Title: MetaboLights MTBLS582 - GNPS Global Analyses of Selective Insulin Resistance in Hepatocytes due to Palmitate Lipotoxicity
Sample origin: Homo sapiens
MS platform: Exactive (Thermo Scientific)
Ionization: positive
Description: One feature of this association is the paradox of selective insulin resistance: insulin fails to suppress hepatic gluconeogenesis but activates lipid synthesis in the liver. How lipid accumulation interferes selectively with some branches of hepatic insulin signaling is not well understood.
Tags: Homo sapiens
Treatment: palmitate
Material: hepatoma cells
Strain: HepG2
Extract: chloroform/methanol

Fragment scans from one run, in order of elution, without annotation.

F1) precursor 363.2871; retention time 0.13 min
mass/charge: 90.977 363.287 158.965 89.060 80.949 164.920 183.809 170.956
INTENSITY: 10000 8394 3811 1619 788 739 473 450

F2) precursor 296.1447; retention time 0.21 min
mass/charge: 184.019 88.076 240.081 166.008
INTENSITY: 10000 4468 1301 690

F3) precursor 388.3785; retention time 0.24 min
mass/charge: 89.060 133.086 177.112 371.226 184.887 116.968 183.121 90.977
INTENSITY: 10000 7988 2664 526 468 458 457 417

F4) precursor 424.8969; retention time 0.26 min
mass/charge: 90.977 220.934 89.060 133.086 288.922 239.149 92.111 186.020 127.010 85.102
INTENSITY: 10000 8706 3955 1975 829 541 504 474 473 449

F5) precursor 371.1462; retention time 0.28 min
mass/charge: 371.146 195.036 268.263 89.060 133.086 116.968 90.977 165.078 211.135 91.058 174.087 157.089 231.824 98.041
INTENSITY: 10000 3943 2979 2949 1519 1103 1057 846 758 692 690 671 641 614

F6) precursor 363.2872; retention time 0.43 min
mass/charge: 363.286 90.977 158.964 89.060 164.920 133.086 80.949 227.257 237.853 191.097 97.870
INTENSITY: 10000 8398 3228 2015 1017 854 734 635 541 487 442

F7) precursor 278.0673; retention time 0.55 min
mass/charge: 278.067 186.050 154.078 185.042 95.050 109.011 184.034 240.048 187.053 155.081 217.014 216.006 153.070 261.073 260.065 105.045 262.080 247.997
INTENSITY: 10000 2542 1997 878 352 308 287 227 199 182 180 174 168 157 148 125 112 111

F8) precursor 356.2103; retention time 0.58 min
mass/charge: 152.107 286.132 250.155 127.087 168.077 154.097 204.053 206.165 356.211 238.155 268.165 150.091
INTENSITY: 10000 8101 5522 4683 2343 1744 1354 1172 990 716 588 420

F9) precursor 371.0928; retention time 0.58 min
mass/charge: 371.092 294.053 335.169 185.042 262.081 89.060 217.014
INTENSITY: 10000 3208 1442 489 436 284 140

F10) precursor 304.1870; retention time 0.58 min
mass/charge: 198.124 240.134 100.076 272.160 230.150
INTENSITY: 10000 2128 1304 1011 479

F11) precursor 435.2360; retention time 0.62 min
mass/charge: 435.235 236.100 235.096 173.096 174.099 135.080 209.117 111.081
INTENSITY: 10000 7783 6245 1232 1119 820 624 338

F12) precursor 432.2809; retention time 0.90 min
mass/charge: 89.060 133.086 177.112 361.077 379.038 158.964 90.977 112.036 283.090 80.949 266.810
INTENSITY: 10000 7539 1063 927 812 772 568 549 548 520 456

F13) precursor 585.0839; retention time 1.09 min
mass/charge: 585.083 216.007 508.044 290.024 323.001 89.060 399.037 366.051 211.754 184.033
INTENSITY: 10000 1718 1219 286 279 271 229 218 208 201

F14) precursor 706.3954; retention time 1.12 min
mass/charge: 184.073 135.081 223.133 507.273 325.179 173.096 107.049
INTENSITY: 10000 7686 4495 1798 1399 593 402

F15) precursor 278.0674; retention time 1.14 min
mass/charge: 278.067 186.050 154.078 185.042 109.011 95.050 217.014 187.053 155.081 184.034 240.049 105.045 260.065
INTENSITY: 10000 2576 2239 815 405 396 143 134 131 127 123 117 117

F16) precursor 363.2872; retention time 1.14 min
mass/charge: 363.287 322.272 90.977 89.060 158.964 164.920 80.948 321.240 198.136
INTENSITY: 10000 3435 2576 1440 1000 637 580 336 289

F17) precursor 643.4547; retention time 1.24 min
mass/charge: 365.303 301.141 480.273 475.329 184.927 150.985 161.834 166.027
INTENSITY: 10000 8413 577 541 526 497 494 481

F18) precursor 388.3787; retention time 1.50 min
mass/charge: 89.060 133.086 177.113 371.086 116.969 370.286 195.036
INTENSITY: 10000 7646 2214 1527 719 562 467

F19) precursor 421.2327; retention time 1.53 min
mass/charge: 421.231 321.143 146.982 90.977 404.044 80.948 158.964 221.054 216.923 323.213 135.825
INTENSITY: 10000 5244 4233 2776 2722 2605 1875 972 684 503 429

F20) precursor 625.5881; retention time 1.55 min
mass/charge: 308.295 325.321 307.310 589.568
INTENSITY: 10000 3953 3750 1877

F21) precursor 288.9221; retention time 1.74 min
mass/charge: 90.977 220.935 272.159 95.086 271.205 171.138
INTENSITY: 10000 1785 653 571 556 494

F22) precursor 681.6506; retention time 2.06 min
mass/charge: 381.384 645.627 100.113 364.357 117.138 468.535 523.143 356.821
INTENSITY: 10000 6411 3062 1913 735 497 451 424

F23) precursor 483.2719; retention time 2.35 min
mass/charge: 483.274 220.934 90.977 80.948 432.077 246.793 117.148
INTENSITY: 10000 1230 1064 974 563 518 446

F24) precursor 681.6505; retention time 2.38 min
mass/charge: 381.383 645.628 100.113 364.357 459.124 187.192 117.139 435.533 307.878
INTENSITY: 10000 6558 3992 2245 440 435 434 426 408

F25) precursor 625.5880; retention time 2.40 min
mass/charge: 308.295 325.322 307.311 589.565
INTENSITY: 10000 3674 3169 1504

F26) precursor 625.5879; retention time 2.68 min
mass/charge: 308.295 325.321 307.311 589.566
INTENSITY: 10000 3708 3286 1677

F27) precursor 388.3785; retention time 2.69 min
mass/charge: 89.060 133.086 116.968 177.113 195.036 371.226 370.284 300.204 184.890
INTENSITY: 10000 8447 2095 1462 681 575 507 471 441

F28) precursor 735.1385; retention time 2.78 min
mass/charge: 184.074 554.008 103.076 186.077 185.077
INTENSITY: 10000 3335 2201 1047 911

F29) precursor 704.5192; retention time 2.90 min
mass/charge: 184.073 89.060 125.000 86.097 133.086
INTENSITY: 10000 1153 500 475 440

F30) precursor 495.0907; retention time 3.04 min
mass/charge: 478.088 495.091 369.075 365.303
INTENSITY: 10000 3906 1647 415

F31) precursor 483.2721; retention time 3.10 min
mass/charge: 483.272 90.977 80.949 92.111 288.922 453.164 104.050 282.042 122.968 102.908 206.755
INTENSITY: 10000 1971 1880 917 593 532 499 492 490 489 426

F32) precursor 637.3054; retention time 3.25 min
mass/charge: 581.242 337.023 525.181 469.115 393.085 637.306 239.045 247.012 147.159 103.908 77.950 155.157 122.868 75.948
INTENSITY: 10000 4426 3960 2239 973 714 583 518 514 504 486 459 436 427

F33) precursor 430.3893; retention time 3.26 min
mass/charge: 88.076 90.977 311.295 158.964 226.951 294.879 430.387
INTENSITY: 10000 7422 6992 6318 3457 477 406

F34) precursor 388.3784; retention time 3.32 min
mass/charge: 89.060 133.086 116.968 177.112 195.036 371.227
INTENSITY: 10000 5034 2135 2043 1606 431

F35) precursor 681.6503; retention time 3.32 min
mass/charge: 381.383 645.628 100.113 364.357 117.139
INTENSITY: 10000 5781 3245 2036 425

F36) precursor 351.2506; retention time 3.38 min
mass/charge: 351.250 90.977 276.701 87.045
INTENSITY: 10000 1537 720 664

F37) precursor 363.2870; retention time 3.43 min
mass/charge: 363.287 322.271 90.977 158.964 89.060 164.921 321.240 80.949
INTENSITY: 10000 6699 4883 1899 893 617 608 334

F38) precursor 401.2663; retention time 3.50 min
mass/charge: 89.060 133.086 80.948 131.081 312.296 311.295 155.098 177.113
INTENSITY: 10000 7474 2625 2247 1972 1697 1664 1518

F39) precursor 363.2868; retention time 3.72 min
mass/charge: 363.287 322.271 90.977 158.964 89.060 80.949 164.921 321.239
INTENSITY: 10000 8589 4407 2151 792 627 380 369

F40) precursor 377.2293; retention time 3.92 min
mass/charge: 156.138 100.076 149.133
INTENSITY: 10000 2244 450

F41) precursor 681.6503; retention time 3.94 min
mass/charge: 381.383 645.629 100.113 364.356 117.139
INTENSITY: 10000 5522 4087 2063 434

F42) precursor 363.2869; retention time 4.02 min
mass/charge: 322.272 363.287 90.977 158.964 89.060 164.920 321.242
INTENSITY: 10000 8379 3799 1827 1019 517 471

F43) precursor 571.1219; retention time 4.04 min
mass/charge: 571.122 554.119 309.040 262.082 261.072 89.060 90.977 195.036 257.249 220.936
INTENSITY: 10000 9937 2449 1779 845 763 646 513 481 425

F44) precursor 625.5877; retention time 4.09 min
mass/charge: 308.295 325.321 307.311 589.566
INTENSITY: 10000 4036 3777 1956

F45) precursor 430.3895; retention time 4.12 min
mass/charge: 311.294 88.076 90.977 158.964 226.951 430.390
INTENSITY: 10000 6978 5898 5054 2297 1736

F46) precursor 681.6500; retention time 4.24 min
mass/charge: 381.384 645.628 100.113 364.356
INTENSITY: 10000 5088 4299 2920

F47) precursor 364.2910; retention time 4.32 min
mass/charge: 323.275 364.291 322.272 90.977 89.060
INTENSITY: 10000 5776 1182 758 494

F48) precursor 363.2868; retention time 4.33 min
mass/charge: 322.272 363.287 90.977 158.964 89.060
INTENSITY: 10000 5635 2515 1405 493

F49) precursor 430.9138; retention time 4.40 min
mass/charge: 90.977 88.076 311.294 158.964 226.951 312.299 294.878
INTENSITY: 10000 9341 8237 7344 4231 2051 464

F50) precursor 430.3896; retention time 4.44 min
mass/charge: 311.294 88.076 90.977 158.964 226.951 430.386 164.921
INTENSITY: 10000 9502 6533 6411 2991 924 411

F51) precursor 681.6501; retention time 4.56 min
mass/charge: 381.383 645.630 100.113 364.357
INTENSITY: 10000 5200 4124 2111
